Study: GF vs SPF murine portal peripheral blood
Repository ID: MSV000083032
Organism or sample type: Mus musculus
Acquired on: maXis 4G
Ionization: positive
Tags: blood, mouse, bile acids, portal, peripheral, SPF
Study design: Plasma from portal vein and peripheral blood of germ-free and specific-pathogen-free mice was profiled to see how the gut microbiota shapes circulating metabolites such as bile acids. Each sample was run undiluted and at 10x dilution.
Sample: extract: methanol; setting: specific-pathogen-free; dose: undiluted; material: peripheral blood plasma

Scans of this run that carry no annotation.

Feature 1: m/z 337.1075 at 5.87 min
strong (>30%): 337.112
medium (5-30%): 335.230 294.128 294.072 290.027 280.156 263.034 249.054 236.122 203.005 142.982 131.002 130.049 123.041

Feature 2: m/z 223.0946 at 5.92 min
strong (>30%): 223.095
medium (5-30%): 219.017 201.007 182.997
weak (<5%): 182.947 166.012 164.986 159.960 159.032 156.986 154.095 139.012 120.994 107.085

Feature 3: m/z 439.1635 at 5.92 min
strong (>30%): 439.165 275.081 257.071
medium (5-30%): 383.101 348.116 339.111 293.086 276.085 239.059 219.019 201.006 182.998 164.987 139.007

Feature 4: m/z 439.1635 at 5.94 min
strong (>30%): 439.165 275.080 257.070 201.007 182.995
medium (5-30%): 293.087 240.066 239.058 219.020 164.987
weak (<5%): 276.080 275.043 258.073 165.990

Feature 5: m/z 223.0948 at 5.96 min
strong (>30%): 223.095
medium (5-30%): 219.017 201.008 182.997 164.987
weak (<5%): 218.945 216.972 201.059 184.017 175.029 166.057 159.967 106.013 97.064

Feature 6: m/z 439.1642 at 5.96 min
strong (>30%): 439.161
medium (5-30%): 300.680 293.089 276.087 275.081 275.020 257.070 237.121 219.016 201.007 182.993 165.988 164.988 81.071

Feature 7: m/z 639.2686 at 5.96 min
strong (>30%): 457.178 440.164 439.162 275.083 257.066 177.113 164.985 133.087 89.061
medium (5-30%): 621.287 467.101 458.183 219.118 168.109

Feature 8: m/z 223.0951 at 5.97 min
strong (>30%): 223.096
medium (5-30%): 210.065 207.162 201.007 189.133 182.947 181.084 181.021 166.031 164.986 153.056 141.954 105.032 100.993

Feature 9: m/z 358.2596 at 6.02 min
strong (>30%): 358.261 121.103 95.087
medium (5-30%): 336.970 262.262 252.111 251.998 215.908 207.046 204.979 155.142 152.072 149.013 140.968

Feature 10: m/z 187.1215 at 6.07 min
strong (>30%): 187.122
medium (5-30%): 173.971 169.085 166.079 164.122 156.062 155.107 153.019 148.003 145.101 138.070 129.064 119.034 84.958

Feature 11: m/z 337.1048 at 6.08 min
strong (>30%): 337.102
medium (5-30%): 335.142 315.391 298.050 264.121 256.985 250.010 247.094 209.953 199.014 193.023 181.016 171.096 143.003

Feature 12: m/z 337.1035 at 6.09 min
strong (>30%): 337.105
medium (5-30%): 318.090 317.017 293.115 245.085 242.074 242.036 237.223 233.045 228.897 221.098 193.000 185.022 147.035

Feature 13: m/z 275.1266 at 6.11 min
strong (>30%): 275.124
medium (5-30%): 258.156 257.153 253.064 241.104 235.001 215.038 197.053 190.009 189.091 176.081 138.041 131.010 91.056

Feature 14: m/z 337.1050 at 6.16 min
strong (>30%): 337.103
medium (5-30%): 335.214 307.693 273.135 272.997 254.051 250.954 249.159 205.125 199.064 180.055 167.919 148.993 145.098

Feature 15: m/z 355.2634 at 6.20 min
strong (>30%): 355.261
medium (5-30%): 337.254 337.068 307.146 249.166 185.133 179.117 177.092 161.129 159.119 147.116 135.115 133.101 83.053

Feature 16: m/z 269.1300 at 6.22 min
strong (>30%): 269.131
medium (5-30%): 254.108 241.136 229.084 226.105 225.099 224.106 224.041 222.091 209.114 193.077 191.066 173.088 162.069

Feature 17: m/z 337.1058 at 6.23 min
strong (>30%): 337.106
medium (5-30%): 323.193 319.948 318.134 313.088 295.131 257.100 236.999 235.127 217.990 207.012 171.927 153.127 122.031

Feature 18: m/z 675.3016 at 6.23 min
strong (>30%): 506.230
medium (5-30%): 529.544 508.223 507.236 475.193 474.197 473.193 434.244 404.234 346.294 302.163 295.143 283.141 193.090

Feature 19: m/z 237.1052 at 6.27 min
strong (>30%): 237.107
medium (5-30%): 218.996 202.131 201.125 195.135 195.042 177.141 162.092 161.992 154.038 149.023 139.072 135.079 133.053

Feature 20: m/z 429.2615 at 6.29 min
strong (>30%): 429.259
medium (5-30%): 371.254 353.247
weak (<5%): 418.255 399.289 382.115 366.229 362.300 337.186 281.199 209.069 171.105 147.085 109.102

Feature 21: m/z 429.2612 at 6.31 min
strong (>30%): 429.264
medium (5-30%): 391.078 377.148 369.217 343.109 292.064 290.086 275.095 219.244 213.902 205.142 172.103 140.069 81.072

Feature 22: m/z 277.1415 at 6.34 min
strong (>30%): 277.140
medium (5-30%): 256.022 254.948 242.981 229.950 214.064 202.008 186.013 143.093 131.006 115.038 100.990 99.087 84.079

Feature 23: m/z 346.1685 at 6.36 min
strong (>30%): 346.169 179.144
medium (5-30%): 180.148
weak (<5%): 221.154

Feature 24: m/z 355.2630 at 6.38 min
strong (>30%): 355.263
medium (5-30%): 337.272 255.211 253.202 241.204 219.089 208.127 163.031 159.115 133.102 131.084 121.102 99.989 81.071

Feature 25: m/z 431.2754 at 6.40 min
strong (>30%): 431.277 355.264
medium (5-30%): 429.305 418.700 383.427 379.298 373.286 356.110 337.264 311.228 307.082 243.168 159.115 121.101

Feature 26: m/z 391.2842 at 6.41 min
strong (>30%): 391.284 373.274 355.265
medium (5-30%): 374.277 356.266 337.255 319.239 213.166 185.133 173.133 159.118 147.117 145.101 81.072

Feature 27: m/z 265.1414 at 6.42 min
strong (>30%): 265.142
medium (5-30%): 263.157 244.027 242.111 237.106 233.136 233.043 224.123 223.056 215.118 207.054 206.152 196.098 145.895

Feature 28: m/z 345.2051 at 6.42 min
strong (>30%): 345.201 97.064
medium (5-30%): 343.262 321.068 291.106 256.099 199.074 191.089 179.141 163.073 153.053 145.097 123.079 107.090

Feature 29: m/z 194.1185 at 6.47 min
strong (>30%): 194.117
medium (5-30%): 189.043 177.041 171.964 169.009 161.095 155.016 149.011 136.931 123.072 112.029 110.969 107.960 107.051

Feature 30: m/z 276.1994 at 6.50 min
strong (>30%): 259.172 163.148
medium (5-30%): 276.200 261.166 260.179 199.171 181.160 157.123 97.101
weak (<5%): 258.203 121.102

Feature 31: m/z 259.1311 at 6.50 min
strong (>30%): 259.131 255.056
medium (5-30%): 220.062 219.038 218.992 197.024 163.977 158.999 151.109 150.897 147.012 131.962 130.997 121.910

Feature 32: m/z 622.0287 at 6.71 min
strong (>30%): 622.029
medium (5-30%): 540.009
weak (<5%): 558.013 477.989 457.978 393.971 309.951 274.929 269.935 246.920 243.940 227.924 212.917 204.974

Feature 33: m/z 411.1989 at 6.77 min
strong (>30%): 411.199
medium (5-30%): 389.143 384.223 365.165 345.120 324.963 299.150 281.027 257.881 235.082 216.931 138.053 115.059 91.054

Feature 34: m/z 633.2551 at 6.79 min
strong (>30%): 633.256 299.139
medium (5-30%): 429.169 427.158 399.152 327.138 300.142 286.129 271.144 255.114 240.126 239.120 237.105 225.104

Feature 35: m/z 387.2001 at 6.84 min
strong (>30%): 239.056 149.060
medium (5-30%): 313.129 295.121 257.067 241.070 240.061 222.053 221.045 195.066 193.048 177.053 147.047 121.069

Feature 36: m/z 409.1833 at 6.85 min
strong (>30%): 409.182
medium (5-30%): 366.177 365.088 345.164 318.054 307.930 297.113 221.104 142.079 133.085 80.944
weak (<5%): 288.908 283.036 155.076

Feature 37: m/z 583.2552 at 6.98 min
strong (>30%): 583.258
medium (5-30%): 569.231 566.326 463.206 427.189 421.169 329.158 307.161 305.172 304.119 302.215 267.122 251.122 184.075

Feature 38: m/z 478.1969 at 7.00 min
strong (>30%): 478.196
medium (5-30%): 461.191 460.187 450.203 387.174 304.117 302.132 298.126 297.122 289.131 210.115 209.107
weak (<5%): 344.138 317.151

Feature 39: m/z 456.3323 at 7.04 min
strong (>30%): 456.331
medium (5-30%): 419.086 411.698 379.265 318.019 301.143 277.211 239.088 190.066 175.940 159.117 149.133 139.080 137.134

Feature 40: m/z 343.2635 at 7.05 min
strong (>30%): 343.259 325.253 307.247 233.152 221.191 215.186 175.147 163.151 147.118 135.115 129.072 123.116
medium (5-30%): 333.163 284.163

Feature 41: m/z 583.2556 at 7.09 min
strong (>30%): 583.253 566.319
medium (5-30%): 569.227 567.327 556.268 555.229 536.008 495.190 451.253 251.117 237.101 225.106 184.077 104.106

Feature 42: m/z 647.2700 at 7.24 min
strong (>30%): 647.272 299.138
medium (5-30%): 545.286 512.442 376.157 300.143 287.134 271.144 271.103 270.096 255.105 239.120 199.095 95.087

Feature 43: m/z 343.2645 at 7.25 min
strong (>30%): 343.261 307.246 147.117
medium (5-30%): 325.248 301.180 291.095 283.258 193.127 175.149 137.128 109.101 95.089 89.057 85.029

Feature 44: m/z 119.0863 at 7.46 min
strong (>30%): 119.087
weak (<5%): 117.069 115.053 109.060 105.033 104.062 103.055 96.995 91.053

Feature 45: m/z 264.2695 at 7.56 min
strong (>30%): 264.268
medium (5-30%): 262.255 82.068
weak (<5%): 245.231 237.101 184.943 177.956 151.016 135.122 96.079 95.083 91.059 81.073 77.040

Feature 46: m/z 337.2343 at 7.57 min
strong (>30%): 337.234
medium (5-30%): 303.234 285.098 275.119 275.079 260.001 259.099 254.901 235.060 219.144 154.947 120.088 99.077 77.039

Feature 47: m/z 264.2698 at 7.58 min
strong (>30%): 264.267 82.065
medium (5-30%): 248.109 221.034 199.962 193.091 184.078 158.062 151.144 131.004 124.011 96.082 95.083 81.071

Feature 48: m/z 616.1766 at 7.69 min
strong (>30%): 616.175 614.165 557.159 498.149
medium (5-30%): 572.148 558.160 528.153 526.139 499.154 497.142 485.149 483.124 274.928 243.937

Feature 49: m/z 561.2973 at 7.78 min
strong (>30%): 561.299 505.234 104.108
medium (5-30%): 524.316 506.231 477.173 341.176 184.075 180.957 146.981 105.112 86.097
weak (<5%): 531.771 107.088

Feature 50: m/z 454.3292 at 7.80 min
strong (>30%): 454.328 311.254 184.074 104.108
medium (5-30%): 452.274 447.170 435.283 434.270 371.259 312.262 280.264 211.095 125.002 105.107

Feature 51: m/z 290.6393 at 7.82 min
strong (>30%): 217.101 201.093 192.953 184.075 173.096 162.948 145.103 95.089
medium (5-30%): 171.083 160.995 136.935 105.073 104.112 81.072

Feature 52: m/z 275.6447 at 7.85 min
strong (>30%): 267.143 266.127 256.004 240.099 237.990 222.953 196.931 184.071 121.099 104.112 95.089 86.096 83.087 81.071

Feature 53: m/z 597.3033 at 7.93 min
strong (>30%): 337.275
medium (5-30%): 579.296 561.277 339.274 338.278 317.066 263.237 245.232 155.011
weak (<5%): 335.072 177.163 81.070

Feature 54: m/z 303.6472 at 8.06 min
strong (>30%): 240.100 184.075 125.001
medium (5-30%): 241.107 181.027 180.960 172.952 166.062 136.933 118.921 112.993 105.068 104.106 86.096

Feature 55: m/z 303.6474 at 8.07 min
strong (>30%): 245.112 240.098 184.074 154.944 136.933 86.095
medium (5-30%): 243.140 228.974 203.105 186.075 162.947 139.030 117.069 81.070

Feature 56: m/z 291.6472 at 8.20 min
strong (>30%): 240.098 184.074
medium (5-30%): 275.052 260.275 255.134 236.996 225.051 168.008 162.948 136.933 133.103 104.111 95.087 94.072

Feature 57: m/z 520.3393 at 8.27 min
strong (>30%): 520.339 184.074 104.108
medium (5-30%): 518.324 502.326 459.249 313.274 185.078 146.982 125.000 86.098

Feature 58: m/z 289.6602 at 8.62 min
strong (>30%): 256.009 240.102 238.996 237.995 206.923 196.931 184.072 124.999 104.109 81.071
medium (5-30%): 270.966 170.910 166.029 86.097

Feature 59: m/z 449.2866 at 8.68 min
strong (>30%): 449.290
medium (5-30%): 421.201 396.968 337.202 184.073 157.019 149.131 98.976 85.033
weak (<5%): 437.194 313.270 299.248 236.142 105.071

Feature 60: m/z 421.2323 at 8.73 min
strong (>30%): 421.234
medium (5-30%): 321.145 184.071
weak (<5%): 398.281 398.104 343.186 337.203 335.170 309.945 221.055 174.998 162.949 146.985 104.108

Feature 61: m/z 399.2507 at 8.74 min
strong (>30%): 399.247 338.339 337.208 299.164 199.075 101.095
medium (5-30%): 379.251 359.189 341.173 339.221 319.200 119.089 86.097 83.089

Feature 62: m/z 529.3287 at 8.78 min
strong (>30%): 529.331 473.264 471.284 104.108
medium (5-30%): 527.321 493.354 474.272 472.286 328.295 327.289 184.076 146.980 136.933 86.098

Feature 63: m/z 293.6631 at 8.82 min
strong (>30%): 184.074
medium (5-30%): 285.156 249.939 240.101 235.132 228.977 198.968 190.962 180.956 154.942 124.999 118.922 112.994 104.107

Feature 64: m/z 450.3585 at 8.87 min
strong (>30%): 450.355
medium (5-30%): 448.334 172.950 133.097 111.084 85.028 81.070
weak (<5%): 384.132 290.084 209.038 121.098 107.079 86.096 83.086

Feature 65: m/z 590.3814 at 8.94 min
strong (>30%): 590.380 184.074
medium (5-30%): 572.370 185.079 125.001 104.108
weak (<5%): 86.097

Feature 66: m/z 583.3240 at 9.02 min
strong (>30%): 421.276 341.305 184.074 155.011
medium (5-30%): 583.323 565.314 524.371 491.797 477.229 316.997 240.100 192.958 136.930 125.001

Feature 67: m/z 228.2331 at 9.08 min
strong (>30%): 228.231
medium (5-30%): 215.132 209.182 144.994 141.091 116.108 108.913 102.093 88.076
weak (<5%): 195.098 163.942

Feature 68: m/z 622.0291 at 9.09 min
strong (>30%): 622.029
medium (5-30%): 620.386 558.011 540.007 477.988 245.937 184.076
weak (<5%): 541.019 523.249 246.921 227.925 133.086 119.086 89.062

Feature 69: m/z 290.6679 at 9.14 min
strong (>30%): 259.210 240.102 230.974 224.120 201.952 196.925 189.017 172.014 152.982 136.931 127.149 95.086 87.103 86.097

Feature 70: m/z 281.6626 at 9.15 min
strong (>30%): 184.072 180.959 167.046 162.948 158.041 131.001 118.922 112.993 104.110
medium (5-30%): 136.932 135.925 124.999 86.096 85.101

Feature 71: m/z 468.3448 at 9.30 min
strong (>30%): 468.342 425.304
medium (5-30%): 451.345 450.328 427.302 426.311 407.290 327.330 294.313 173.026 155.016 98.987 89.062 85.101

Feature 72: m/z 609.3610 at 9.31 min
strong (>30%): 609.360
weak (<5%): 606.408 557.350 478.325 435.347 417.335 399.262 359.172 271.153 271.113 191.127 151.089 147.100 123.045

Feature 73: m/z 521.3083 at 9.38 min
strong (>30%): 184.074
medium (5-30%): 521.310 506.355 125.000 104.108
weak (<5%): 185.074 86.097

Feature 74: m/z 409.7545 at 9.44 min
strong (>30%): 363.225 345.214 341.180 337.208 86.097
medium (5-30%): 371.260 359.249 342.187 319.193 313.204 184.074 163.021 162.944 125.001

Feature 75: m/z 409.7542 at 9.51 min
strong (>30%): 341.180 337.200
medium (5-30%): 409.758 380.258 371.764 371.274 346.217 345.210 345.177 331.213 319.201 313.201 163.018 149.021

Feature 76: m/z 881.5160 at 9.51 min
strong (>30%): 881.518 623.504 283.018 184.076
medium (5-30%): 627.525 625.517 624.502 621.490 600.515 599.512 203.184 185.077 137.131 91.056

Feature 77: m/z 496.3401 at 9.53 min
strong (>30%): 496.339 184.075 104.109
medium (5-30%): 479.322 478.341 442.091 399.767 355.315 324.322 322.252 259.132 125.000 124.018 86.096

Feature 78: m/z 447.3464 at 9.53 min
strong (>30%): 447.346 429.337 136.931
medium (5-30%): 319.196 317.002 293.100 291.204 237.116 232.176 223.167 185.080 171.100 169.092 154.941

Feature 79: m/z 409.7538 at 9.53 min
strong (>30%): 345.209 341.179
medium (5-30%): 409.758 371.259 363.216 343.180 342.184 337.206 331.220 319.195 181.082 163.021 124.999 86.100

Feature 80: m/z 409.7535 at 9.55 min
strong (>30%): 342.183 341.181 337.205 125.001 86.097
medium (5-30%): 371.262 363.218 355.216 345.204 338.210 331.205 265.113 166.062 163.016

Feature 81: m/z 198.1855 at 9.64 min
strong (>30%): 165.050 163.151 156.173 129.108 128.951 125.093 123.042 115.114 114.091 113.963 111.081 109.101 81.073
medium (5-30%): 121.081

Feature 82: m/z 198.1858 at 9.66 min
strong (>30%): 198.184
medium (5-30%): 184.934 155.973 155.086 141.023 124.082 119.014 117.954 114.096 111.117 107.087 83.087

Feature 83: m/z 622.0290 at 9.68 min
strong (>30%): 622.030 184.074
medium (5-30%): 540.006 269.940 228.913 147.105
weak (<5%): 619.428 477.990 411.983 393.972 351.958 329.959 267.936 225.930

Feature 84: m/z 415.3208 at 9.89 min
strong (>30%): 415.322
medium (5-30%): 413.266 413.241 370.312 341.174 335.205 287.197 271.213 217.202 184.081 133.101 119.087 109.067 97.065

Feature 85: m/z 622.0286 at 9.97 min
strong (>30%): 622.032
medium (5-30%): 540.005 477.994 393.968 333.941 269.936 246.914 228.913 227.924 184.076
weak (<5%): 558.022 541.009 455.991 133.086

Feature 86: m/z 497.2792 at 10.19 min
strong (>30%): 497.280 322.346
medium (5-30%): 495.364 494.360 453.327 450.234 441.211 323.352 186.078 184.072 125.000 124.014 104.109 102.103

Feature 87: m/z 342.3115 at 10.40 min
strong (>30%): 282.279
medium (5-30%): 283.282 265.254 247.243 135.118 111.119 83.086 81.072
weak (<5%): 121.102 114.093 111.081 97.101

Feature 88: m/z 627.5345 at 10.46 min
strong (>30%): 627.536
medium (5-30%): 625.532 625.317 624.520 542.027 350.241 342.309 341.309 227.152 211.142 197.191 184.072 125.062 84.093

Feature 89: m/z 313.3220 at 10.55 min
strong (>30%): 313.321
medium (5-30%): 270.278 197.076 195.134 158.186 149.062 131.164 130.159
weak (<5%): 299.264 254.963

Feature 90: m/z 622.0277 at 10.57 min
strong (>30%): 622.027
medium (5-30%): 540.004 475.990 455.991 413.980 393.969 353.977 247.931 229.920 227.922
weak (<5%): 558.018 245.933 204.976 103.075

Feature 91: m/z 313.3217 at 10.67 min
strong (>30%): 313.320 130.160
medium (5-30%): 187.151 156.136 131.163
weak (<5%): 253.141 220.179 97.069
